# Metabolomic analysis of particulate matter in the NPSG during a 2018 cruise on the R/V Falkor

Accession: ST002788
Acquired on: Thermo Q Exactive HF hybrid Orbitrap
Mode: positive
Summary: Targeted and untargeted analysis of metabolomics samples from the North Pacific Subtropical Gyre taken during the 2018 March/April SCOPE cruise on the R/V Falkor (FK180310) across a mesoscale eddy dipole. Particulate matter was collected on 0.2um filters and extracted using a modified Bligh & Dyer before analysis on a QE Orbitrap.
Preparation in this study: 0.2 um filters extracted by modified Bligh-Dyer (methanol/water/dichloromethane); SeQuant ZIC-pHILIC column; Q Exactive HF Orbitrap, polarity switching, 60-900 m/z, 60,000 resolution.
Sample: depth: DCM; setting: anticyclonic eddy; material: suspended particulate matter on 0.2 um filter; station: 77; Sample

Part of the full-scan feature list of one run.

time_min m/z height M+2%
15.76 226.108 2.7e4 -
15.76 331.175 2.7e4 -
15.76 188.092 2.7e4 -
15.76 105.066 2.6e4 -
15.78 203.092 3.7e4 -
15.78 199.006 3.2e4 -
15.78 137.133 3.2e4 -
15.78 327.180 2.4e4 -
15.80 286.165 3.3e4 -
15.80 138.028 2.9e4 -
15.80 88.051 2.8e4 -
15.80 284.295 2.7e4 -
15.80 378.249 2.7e4 -
15.80 165.064 2.7e4 -
15.80 360.238 2.6e4 -
15.81 308.207 3.4e4 -
15.81 284.967 2.6e4 -
15.81 117.091 2.5e4 -
15.81 138.055 2.4e4 -
15.83 110.105 2.7e4 -
15.86 196.097 2.9e4 -
15.86 410.239 2.8e4 -
15.87 199.181 2.7e4 -
15.87 178.963 2.4e4 -
15.91 125.020 2.9e4 -
15.92 188.092 2.4e4 -
15.94 139.087 2.8e4 -
15.94 227.091 2.7e4 -
15.95 332.170 3.3e4 -
15.95 159.016 3.0e4 -
15.95 201.963 2.6e4 -
15.95 103.051 2.4e4 -
15.97 337.205 3.1e4 -
15.97 285.133 3.1e4 -
15.97 221.117 2.9e4 -
15.97 346.186 2.7e4 -
15.98 105.066 2.6e4 -
16.01 198.008 2.8e4 -
16.03 160.013 3.3e4 -
16.03 360.238 2.9e4 -
16.03 376.197 2.5e4 -
16.06 137.133 2.8e4 -
16.06 128.107 2.6e4 -
16.08 390.249 3.0e4 -
16.08 275.149 2.8e4 -
16.09 110.105 3.4e4 -
16.09 226.021 3.2e4 -
16.09 318.155 2.7e4 -
16.11 111.067 2.3e4 -
16.12 274.201 3.5e4 -
16.12 147.081 2.6e4 -
16.12 161.133 2.6e4 -
16.12 157.980 2.5e4 -
16.14 214.144 3.3e4 -
16.14 114.055 2.8e4 -
16.14 272.149 2.4e4 -
16.15 228.160 2.8e4 -
16.17 357.099 5.6e4 -
16.17 83.086 3.6e4 -
16.17 390.212 3.3e4 -
16.17 285.133 3.1e4 -
16.17 143.055 3.0e4 -
16.17 139.087 2.9e4 -
16.17 278.212 2.7e4 -
16.17 84.081 2.6e4 -
16.17 171.959 2.5e4 -
16.19 147.113 4.8e4 -
16.19 199.181 3.5e4 -
16.20 107.050 2.5e4 -
16.23 71.050 3.3e4 -
16.23 218.103 2.6e4 -
16.23 169.159 2.4e4 -
16.25 216.123 3.1e4 -
16.25 158.165 3.1e4 -
16.25 336.326 3.0e4 -
16.25 284.295 3.0e4 -
16.25 290.269 2.6e4 -
16.25 102.067 2.5e4 -
16.26 394.244 4.7e4 -
16.26 277.199 4.1e4 -
16.26 304.212 3.8e4 -
16.26 408.259 3.4e4 -
16.26 251.164 3.1e4 -
16.26 114.956 3.0e4 -
16.26 190.957 2.9e4 -
16.26 126.092 2.6e4 -
16.26 122.105 2.5e4 -
16.28 325.202 3.0e4 -
16.28 88.051 2.5e4 -
16.34 138.055 3.1e4 -
16.34 165.114 3.1e4 -
16.34 126.103 2.9e4 -
16.36 131.118 8.7e4 -
16.36 308.207 3.1e4 -
16.36 346.186 2.9e4 -
16.36 171.960 2.7e4 -
16.36 145.086 2.4e4 -
16.37 137.133 3.1e4 -
16.37 243.207 2.9e4 -
16.37 228.160 2.9e4 -
16.37 147.081 2.4e4 -
16.39 207.138 3.4e4 -
16.39 302.925 2.9e4 -
16.39 418.244 2.9e4 -
16.39 286.165 2.8e4 -
16.39 378.249 2.5e4 -
16.40 169.159 2.5e4 -
16.40 138.100 2.4e4 -
16.42 125.045 9.2e4 -
16.42 154.123 2.9e4 -
16.42 138.028 2.4e4 -
16.45 161.133 3.4e4 -
16.45 93.022 2.9e4 -
16.45 337.205 2.9e4 -
16.45 117.103 2.6e4 -
16.45 71.050 2.4e4 -
16.47 145.086 2.7e4 -
16.48 222.149 3.1e4 -
16.48 107.050 2.7e4 -
16.50 157.980 2.9e4 -
16.50 84.045 2.9e4 -
16.50 284.295 2.8e4 -
16.50 218.103 2.7e4 -
16.51 286.165 3.0e4 -
16.53 346.186 2.8e4 -
16.54 196.097 3.4e4 -
16.54 191.107 3.4e4 -
16.54 259.118 3.3e4 -
16.54 157.122 3.0e4 -
16.54 237.954 2.9e4 -
16.54 158.165 2.7e4 -
16.54 295.190 2.6e4 -
16.56 279.159 3.9e4 -
16.56 198.149 3.8e4 -
16.56 275.149 3.3e4 -
16.56 122.105 2.7e4 -
16.56 126.092 2.4e4 -
16.57 313.165 3.6e4 -
16.57 249.185 3.4e4 -
16.57 308.207 3.3e4 -
16.57 360.238 3.0e4 -
16.57 260.001 3.0e4 -
16.57 139.087 2.9e4 -
16.57 258.955 2.4e4 -
16.59 327.180 3.1e4 -
16.59 105.066 2.6e4 -
16.61 103.087 8.6e4 -
16.61 257.921 3.2e4 -
16.61 125.020 2.8e4 -
16.62 115.087 7.2e4 -
16.62 184.181 3.4e4 -
16.62 115.095 2.5e4 -
16.62 132.966 2.4e4 -
16.64 128.107 3.1e4 -
16.64 110.105 2.7e4 -
16.64 221.117 2.6e4 -
16.65 251.164 2.3e4 -
16.67 152.036 3.1e4 -
16.67 107.050 2.8e4 -
16.68 159.016 3.1e4 -
16.68 418.244 3.0e4 -
16.68 138.099 2.7e4 -
16.68 130.933 2.7e4 -
16.68 138.028 2.3e4 -
16.70 295.191 2.9e4 -
16.71 165.114 3.0e4 -
16.73 99.532 3.4e4 -
16.73 410.239 3.2e4 -
16.73 335.189 2.8e4 -
16.74 114.055 2.5e4 -
16.76 390.249 2.6e4 -
16.76 111.067 2.5e4 -
16.76 238.951 2.4e4 -
16.78 102.022 1.6e5 -
16.78 228.232 2.8e4 -
16.79 272.149 3.1e4 -
16.79 418.244 3.0e4 -
16.79 169.159 2.8e4 -
16.79 158.165 2.5e4 -
16.81 294.191 5.4e4 -
16.81 178.123 3.3e4 -
16.81 336.326 3.2e4 -
16.81 128.107 2.5e4 -
16.82 140.004 8.2e4 -
16.82 264.181 3.2e4 -
16.82 366.212 2.7e4 -
16.82 327.180 2.6e4 -
16.82 110.069 2.3e4 -
16.84 192.102 3.2e4 -
16.84 165.064 2.6e4 -
16.85 257.921 2.7e4 -
16.87 130.098 3.0e4 -
16.87 240.998 2.9e4 -
16.88 108.081 3.6e4 -
16.90 227.212 3.8e4 -
16.93 228.131 3.5e4 -
16.93 221.117 3.4e4 -
16.93 214.144 2.9e4 -
16.93 142.939 2.7e4 -
16.93 196.097 2.6e4 -
